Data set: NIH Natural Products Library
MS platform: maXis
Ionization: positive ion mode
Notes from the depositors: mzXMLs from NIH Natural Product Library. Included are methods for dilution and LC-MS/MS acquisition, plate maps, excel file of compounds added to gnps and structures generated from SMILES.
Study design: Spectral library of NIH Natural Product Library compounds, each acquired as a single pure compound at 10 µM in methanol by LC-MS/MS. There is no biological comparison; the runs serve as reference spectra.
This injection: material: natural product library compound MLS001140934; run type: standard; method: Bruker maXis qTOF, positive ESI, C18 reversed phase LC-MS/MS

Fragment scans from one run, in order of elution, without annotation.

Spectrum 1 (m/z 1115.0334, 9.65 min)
S, 20-100%: 194.0336 / 195.0455 / 196.0319
M, 5-20%: 160.7963 / 178.0289 / 192.0217 / 195.9735 / 196.1045 / 206.0125 / 568.2969 / 753.5748 / 802.4786 / 819.6589 / 910.4807 / 922.9971 / 947.9246 / 964.4122 / 1091.5513

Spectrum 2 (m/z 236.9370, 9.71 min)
S, 20-100%: 105.9525 / 122.9673 / 138.9611 / 155.0264 / 156.0068 / 160.9063 / 165.8964 / 167.1164 / 167.8995 / 168.0930 / 168.9213 / 171.0138 / 173.0736 / 174.9850 / 183.9406 / 201.0124 / 201.9306 / 204.9483

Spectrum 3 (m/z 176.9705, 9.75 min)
S, 20-100%: 97.9672 / 106.9875 / 145.0755 / 160.1004

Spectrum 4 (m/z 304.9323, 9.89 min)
S, 20-100%: 96.9319 / 142.9262 / 156.0792 / 158.9795 / 166.9057 / 207.8796 / 226.9001 / 227.8765 / 237.8906 / 245.8939 / 263.9087 / 271.7882 / 300.8225

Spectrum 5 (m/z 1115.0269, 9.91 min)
S, 20-100%: 177.0132 / 194.0365 / 195.0303 / 196.0339 / 197.0395 / 213.9904 / 716.6141 / 783.7641 / 966.6708
M, 5-20%: 387.2278 / 526.8310 / 582.8852 / 698.9290 / 791.5620 / 860.2605 / 879.0718 / 954.2787 / 1107.3914

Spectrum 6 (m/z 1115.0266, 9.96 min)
S, 20-100%: 112.0889 / 180.0288 / 194.0357 / 196.0258 / 206.0356 / 338.7434 / 343.1720 / 421.2221 / 652.7505 / 873.9630 / 877.4084
M, 5-20%: 161.0161 / 176.0189 / 858.5742 / 879.9690 / 937.4700 / 939.1649 / 1013.8987
